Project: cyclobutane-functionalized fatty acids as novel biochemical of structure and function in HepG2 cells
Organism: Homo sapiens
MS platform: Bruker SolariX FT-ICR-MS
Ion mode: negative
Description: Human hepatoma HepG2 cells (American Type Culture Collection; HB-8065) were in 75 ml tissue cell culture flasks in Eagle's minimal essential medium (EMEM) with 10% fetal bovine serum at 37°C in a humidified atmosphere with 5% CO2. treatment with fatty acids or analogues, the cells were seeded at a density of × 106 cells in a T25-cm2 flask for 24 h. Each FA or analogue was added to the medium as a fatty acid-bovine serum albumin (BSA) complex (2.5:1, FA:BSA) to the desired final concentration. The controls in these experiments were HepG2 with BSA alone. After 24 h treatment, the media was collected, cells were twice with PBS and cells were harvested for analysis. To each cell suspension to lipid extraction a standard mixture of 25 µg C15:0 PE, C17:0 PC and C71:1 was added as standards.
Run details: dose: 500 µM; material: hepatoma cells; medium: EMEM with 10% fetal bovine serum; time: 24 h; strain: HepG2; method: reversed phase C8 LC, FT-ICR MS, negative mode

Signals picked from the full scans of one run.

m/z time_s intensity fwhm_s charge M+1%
770.570 1676 1.1e5 16 - -
747.531 1677 1.2e5 23 - -
271.531 1677 9.5e4 47 - -
815.523 1678 7.5e4 7 - -
752.542 1679 1.4e5 37 - -
720.512 1679 1.1e5 7 - -
874.503 1681 1.3e5 9 - -
256.867 1681 6.8e4 10 - -
359.779 1682 1.1e5 24 - -
718.459 1682 9.4e4 21 - -
717.510 1683 1.1e5 15 - -
719.493 1684 1.3e5 18 - -
359.265 1684 1.2e5 24 - -
814.560 1684 1.2e5 14 - -
1460.009 1684 8.9e4 5 - -
372.286 1685 9.3e4 24 - -
1548.002 1685 1.3e5 5 - -
143.715 1685 1.0e5 23 - -
836.433 1687 1.3e5 6 - -
764.505 1687 1.2e5 13 - -
1462.018 1689 1.2e5 7 - -
738.491 1689 1.0e5 11 - -
288.174 1690 9.8e4 8 - -
981.099 1690 9.8e4 13 - -
773.563 1692 1.0e5 5 - -
240.191 1692 7.8e4 16 - -
778.556 1695 1.4e5 20 - -
808.565 1696 1.3e5 13 - -
804.546 1696 1.2e5 18 - -
794.531 1697 1.3e5 12 - -
776.544 1698 1.3e5 12 - -
782.551 1698 1.3e5 24 - -
749.551 1698 1.2e5 12 - -
809.568 1699 8.8e4 8 - -
264.867 1699 8.3e4 23 - -
738.492 1702 9.9e4 7 - -
671.067 1709 1.0e5 5 - -
650.433 1709 7.8e4 7 - -
443.878 1711 8.1e4 13 - -
827.084 1716 1.1e5 29 - -
976.739 1719 1.2e5 6 - -
975.735 1719 9.3e4 12 - -
769.540 1720 1.3e5 22 - -
899.709 1720 1.2e5 11 - -
900.714 1721 1.4e5 5 - -
883.602 1723 1.2e5 19 - -
771.556 1725 9.8e4 22 - -
849.695 1726 1.3e5 7 - -
828.553 1727 8.9e4 11 - -
795.524 1728 1.3e5 6 - -
803.544 1729 1.3e5 34 - -
778.532 1729 1.1e5 19 - -
967.768 1730 1.2e5 6 - -
794.500 1730 8.8e4 11 - -
992.768 1731 1.4e5 4 - -
952.740 1731 1.4e5 22 - -
397.294 1733 9.4e4 28 - -
804.510 1736 1.1e5 18 - -
796.576 1739 8.9e4 8 - -
899.710 1740 1.2e5 12 - -
876.714 1740 9.1e4 6 - -
931.761 1741 1.1e5 7 - -
794.591 1745 9.0e4 7 - -
742.522 1746 9.1e4 6 - -
968.768 1746 8.7e4 7 - -
815.542 1751 8.3e4 11 - -
994.782 1763 1.0e5 9 - -
969.785 1764 1.1e5 7 - -
882.600 1765 7.5e4 10 - -
979.737 1767 1.3e5 6 - -
326.615 1768 9.2e4 10 3 96
814.540 1769 1.2e5 4 - -
318.614 1771 8.1e4 12 - -
327.286 1772 1.2e5 12 3 81
347.280 1774 9.0e4 10 3 63
318.948 1774 6.9e4 8 - -
827.083 1775 1.1e5 31 - -
958.789 1778 1.3e5 8 - -
671.067 1781 1.1e5 7 - -
336.628 1783 8.7e4 9 - -
827.083 1788 1.2e5 28 - -
503.928 1789 8.4e4 10 - -
1021.811 1796 1.3e5 9 1 90
953.750 1796 9.8e4 10 - -
989.727 1799 9.4e4 5 - -
766.521 1799 1.3e5 9 - -
770.581 1803 9.2e4 24 - -
815.542 1804 1.0e5 14 - -
774.510 1805 8.9e4 13 - -
257.201 1805 7.1e4 36 - -
773.560 1810 1.3e5 10 - -
953.752 1810 8.7e4 8 - -
827.084 1813 1.0e5 7 - -
771.573 1815 9.5e4 7 - -
719.526 1815 9.2e4 6 - -
1025.788 1816 1.0e5 10 - -
768.536 1817 1.1e5 31 - -
828.555 1817 9.7e4 7 - -
1042.760 1836 1.1e5 13 - -
719.526 1840 7.8e4 11 - -
827.083 1841 1.2e5 27 - -
815.543 1842 1.2e5 8 - -
1009.803 1843 1.2e5 30 - -
1025.789 1844 8.3e4 12 - -
752.517 1847 7.5e4 6 - -
828.554 1850 1.2e5 7 - -
766.521 1850 1.1e5 7 - -
887.711 1851 8.7e4 7 - -
774.509 1853 1.1e5 18 - -
815.544 1854 1.0e5 10 - -
750.567 1854 8.9e4 6 - -
671.068 1856 1.1e5 30 - -
981.098 1856 9.6e4 7 - -
776.508 1857 1.0e5 12 - -
1024.785 1861 1.3e5 22 - -
766.521 1861 1.2e5 12 - -
258.858 1862 5.5e4 14 - -
772.570 1864 1.1e5 10 - -
827.083 1874 8.7e4 13 - -
774.510 1878 8.8e4 24 - -
793.516 1879 9.6e4 8 - -
651.153 1879 7.2e4 12 - -
459.196 1884 7.4e4 12 - -
750.568 1886 1.0e5 10 - -
776.544 1887 8.4e4 12 - -
258.858 1887 6.5e4 10 - -
651.515 1887 5.9e4 7 - -
671.068 1888 7.5e4 6 - -
815.543 1892 9.0e4 29 - -
258.858 1897 6.5e4 7 - -
774.510 1903 1.2e5 19 - -
771.555 1906 1.2e5 5 - -
852.553 1906 9.6e4 20 - -
671.068 1906 1.3e5 6 - -
793.515 1908 7.9e4 5 - -
827.083 1909 9.0e4 24 - -
1007.796 1912 9.6e4 10 - -
795.554 1913 1.3e5 9 - -
776.508 1916 9.0e4 13 - -
771.555 1921 9.1e4 8 - -
671.068 1923 9.4e4 18 - -
774.510 1924 8.1e4 9 - -
742.522 1924 1.1e5 28 - -
258.858 1926 5.9e4 13 - -
815.544 1931 9.1e4 8 - -
750.568 1950 1.2e5 15 - -
742.523 1958 1.1e5 34 - -
806.572 1959 1.0e5 5 - -
770.552 1960 1.2e5 9 - -
774.511 1961 9.0e4 9 - -
718.523 1962 7.2e4 5 - -
829.557 1963 1.1e5 7 - -
768.537 1967 1.1e5 19 - -
827.083 1969 1.1e5 44 - -
806.572 1969 8.9e4 9 - -
718.523 1984 8.7e4 14 - -
793.516 1985 1.0e5 17 - -
766.521 1985 9.6e4 26 - -
770.552 1985 9.5e4 9 - -
258.858 1985 6.6e4 10 - -
671.068 1991 1.0e5 21 - -
742.523 1993 1.2e5 24 - -
827.082 1996 9.2e4 5 - -
718.523 2002 8.3e4 7 - -
829.557 2004 9.3e4 22 - -
258.858 2012 5.8e4 15 - -
793.515 2015 1.1e5 21 - -
852.552 2018 9.5e4 14 - -
766.521 2021 9.7e4 9 - -
258.858 2021 5.1e4 6 - -
829.558 2028 1.2e5 37 - -
742.522 2028 1.1e5 12 - -
794.551 2028 1.3e5 13 - -
716.508 2028 8.3e4 13 - -
748.552 2029 1.2e5 29 - -
718.523 2031 1.1e5 7 - -
258.858 2032 6.6e4 32 - -
793.514 2034 1.1e5 6 - -
766.521 2036 1.1e5 9 - -
459.196 2038 8.5e4 13 - -
742.522 2044 1.2e5 16 - -
671.068 2044 1.1e5 19 - -
883.602 2045 1.2e5 25 - -
776.544 2045 7.0e4 8 - -
844.509 2053 9.5e4 5 - -
793.515 2055 1.4e5 60 - -
770.553 2057 1.2e5 11 - -
827.083 2058 1.2e5 58 - -
794.550 2059 9.0e4 17 - -
814.540 2060 1.1e5 21 - -
750.567 2061 1.3e5 21 - -
883.602 2075 1.3e5 31 - -
258.858 2075 6.8e4 21 - -
766.522 2076 9.2e4 6 - -
459.196 2077 6.4e4 10 - -
827.084 2078 1.2e5 13 - -
794.550 2084 1.3e5 9 - -
829.557 2085 1.3e5 13 - -
766.521 2088 8.8e4 11 - -
768.537 2092 9.7e4 9 - -
827.083 2094 1.3e5 31 - -
829.558 2099 1.2e5 31 - -
814.539 2099 1.1e5 23 - -
883.602 2100 1.3e5 22 - -
804.547 2100 1.1e5 8 - -
852.553 2101 9.0e4 17 - -
768.536 2106 9.5e4 9 - -
776.544 2107 8.6e4 11 - -
740.508 2107 1.2e5 9 - -
752.518 2113 8.0e4 8 - -
742.523 2117 9.7e4 10 - -
718.523 2117 8.8e4 6 - -
804.544 2121 1.1e5 5 - -
768.536 2129 1.1e5 5 - -
814.539 2131 9.4e4 4 - -
650.659 2132 7.6e4 7 - -
883.601 2133 1.3e5 15 - -
776.507 2133 1.0e5 10 - -
766.520 2134 1.1e5 12 - -
852.552 2138 9.0e4 10 - -
883.603 2142 1.3e5 20 - -
827.083 2143 1.1e5 24 - -
793.515 2147 1.2e5 62 - -
878.568 2148 7.0e4 9 - -
671.068 2150 1.1e5 37 - -
742.523 2150 8.9e4 15 - -
804.544 2157 1.0e5 8 - -
806.571 2162 9.3e4 16 - -
852.554 2163 1.0e5 12 - -
768.536 2166 1.3e5 10 - -
766.521 2168 8.5e4 4 - -
844.509 2168 7.2e4 11 - -
883.601 2169 1.1e5 26 - -
794.551 2175 1.2e5 17 - -
748.552 2175 1.1e5 13 - -
650.815 2176 6.0e4 8 - -
981.100 2179 1.2e5 10 - -
742.522 2185 1.1e5 30 - -
814.540 2193 9.4e4 6 - -
804.547 2196 1.0e5 9 - -
671.069 2200 1.2e5 17 - -
883.602 2202 1.2e5 46 - -
742.523 2203 1.3e5 15 - -
827.083 2209 1.4e5 109 - -
258.858 2209 8.0e4 8 - -
814.540 2210 8.4e4 7 - -
671.068 2210 1.3e5 37 - -
748.552 2210 9.8e4 12 - -
459.196 2217 6.3e4 8 - -
766.521 2219 1.1e5 5 - -
804.547 2221 8.2e4 10 - -
748.552 2223 1.1e5 10 - -
794.551 2223 8.9e4 9 - -
742.523 2230 1.3e5 10 - -
766.521 2230 9.4e4 9 - -
716.508 2231 1.1e5 12 - -
878.566 2233 7.8e4 9 - -
766.522 2239 9.3e4 13 - -
768.537 2241 1.1e5 9 - -
671.068 2251 1.2e5 15 - -
844.510 2253 1.2e5 30 - -
814.540 2256 8.9e4 7 - -
258.858 2257 5.7e4 13 - -
793.514 2259 1.2e5 7 - -
742.523 2265 1.0e5 17 - -
768.536 2266 7.8e4 11 - -
819.530 2273 8.6e4 11 - -
794.551 2274 1.1e5 22 - -
1395.869 2274 1.0e5 4 - -
804.545 2278 1.0e5 6 - -
878.567 2278 9.2e4 10 - -
766.521 2280 9.9e4 10 - -
748.552 2282 1.0e5 27 - -
742.522 2284 1.2e5 30 - -
814.539 2285 9.0e4 9 - -
776.508 2285 8.4e4 8 - -
804.545 2286 8.3e4 9 - -
793.515 2288 1.2e5 31 - -
258.858 2289 6.6e4 5 - -
827.083 2290 1.0e5 25 - -
748.550 2297 1.0e5 19 - -
844.510 2299 9.4e4 22 - -
804.545 2305 8.5e4 5 - -
1369.859 2307 1.1e5 10 - -
827.083 2309 1.2e5 25 - -
766.523 2316 1.2e5 7 - -
742.522 2316 1.1e5 12 - -
768.536 2322 1.3e5 22 - -
671.068 2323 1.1e5 27 - -
742.522 2325 1.1e5 9 - -
766.521 2330 8.8e4 9 - -
878.567 2335 8.2e4 8 - -
827.083 2339 1.1e5 33 - -
793.515 2340 1.0e5 12 - -
1397.879 2340 8.9e4 4 - -
1421.884 2343 1.4e5 6 - -
981.097 2343 1.1e5 7 - -
649.970 2347 8.1e4 13 - -
1421.886 2353 1.3e5 8 - -
1371.863 2353 7.8e4 8 - -
883.601 2357 1.1e5 15 - -
804.545 2359 9.0e4 12 - -
671.068 2360 1.3e5 20 - -
793.516 2367 9.5e4 21 - -
883.602 2370 1.1e5 16 - -
649.940 2372 7.1e4 8 - -
671.067 2384 1.0e5 17 - -
854.570 2384 9.7e4 4 - -
1343.839 2385 9.5e4 9 - -
827.083 2389 1.2e5 31 - -
794.551 2390 9.6e4 18 - -
742.522 2393 1.0e5 6 - -
854.569 2393 8.8e4 6 - -
459.197 2396 5.7e4 9 - -
793.515 2400 8.5e4 4 - -
1397.882 2402 1.0e5 5 - -
827.083 2405 1.2e5 60 - -
742.522 2405 1.0e5 9 - -
878.565 2408 1.0e5 14 - -
819.530 2409 9.9e4 4 - -
883.601 2412 1.3e5 20 - -
768.536 2412 9.3e4 9 - -
804.546 2413 1.2e5 38 - -
716.508 2418 7.5e4 9 - -
649.934 2423 6.5e4 8 - -
883.602 2427 8.1e4 4 - -
1425.903 2428 1.3e5 10 - -
804.545 2437 1.2e5 9 - -
793.516 2438 8.6e4 5 - -
671.068 2441 1.2e5 61 - -
794.550 2444 9.9e4 13 - -
1399.891 2447 1.3e5 12 - -
844.510 2450 1.3e5 100 - -
883.601 2451 1.1e5 17 - -
742.522 2459 8.4e4 20 - -
793.515 2460 1.1e5 7 - -
768.536 2461 9.4e4 4 - -
878.568 2468 1.3e5 22 - -
1372.879 2469 1.1e5 6 - -
793.515 2473 7.5e4 4 - -
844.510 2476 1.3e5 20 - -
716.506 2479 7.4e4 7 - -
804.546 2480 8.9e4 7 - -
776.508 2483 8.4e4 7 - -
883.601 2486 1.0e5 9 - -
747.548 2486 1.0e5 19 - -
827.083 2491 1.1e5 26 - -
854.569 2491 8.6e4 13 - -
793.515 2495 8.1e4 7 - -
804.547 2501 1.1e5 14 - -
794.551 2503 8.4e4 9 - -
857.652 2506 1.1e5 8 - -
671.068 2510 1.2e5 47 - -
883.602 2510 1.0e5 10 - -
768.536 2510 1.0e5 4 - -
827.083 2510 1.0e5 12 - -
793.516 2511 9.3e4 11 - -
844.510 2513 1.2e5 22 - -
768.538 2516 9.6e4 4 - -
1449.915 2517 1.1e5 8 - -
981.101 2520 9.0e4 8 - -
870.522 2521 8.1e4 7 - -
814.539 2521 7.7e4 11 - -
764.506 2523 1.1e5 6 - -
883.603 2527 1.0e5 10 - -
804.546 2527 9.4e4 11 - -
769.540 2528 1.0e5 8 - -
751.571 2534 8.0e4 9 - -
819.529 2536 6.4e4 7 - -
747.548 2541 1.4e5 39 - -
1373.880 2547 1.1e5 21 - -
742.523 2550 1.3e5 8 - -
844.509 2552 1.0e5 12 - -
804.546 2553 1.1e5 20 - -
747.549 2554 1.4e5 33 - -
650.453 2560 6.2e4 9 - -
671.067 2570 1.4e5 32 - -
794.552 2572 8.3e4 4 - -
778.532 2576 1.4e5 47 - -
793.515 2576 9.2e4 4 - -
804.546 2586 1.0e5 6 - -
650.165 2588 5.7e4 6 - -
981.100 2589 1.3e5 10 - -
742.523 2592 1.2e5 17 - -
1423.899 2599 1.2e5 9 - -
1452.929 2601 1.2e5 15 - -
804.546 2604 9.7e4 7 - -
870.524 2607 1.2e5 9 - -
878.567 2609 1.3e5 31 - -
1397.887 2613 1.3e5 5 - -
778.532 2615 1.1e5 28 - -
1397.881 2619 1.3e5 4 - -
854.568 2622 1.3e5 20 - -
804.547 2623 8.4e4 17 - -
1371.875 2625 1.3e5 13 - -
827.084 2626 1.2e5 31 - -
671.068 2633 1.1e5 15 - -
854.569 2635 1.2e5 9 - -
1372.880 2638 1.1e5 7 - -
768.536 2641 9.9e4 5 - -
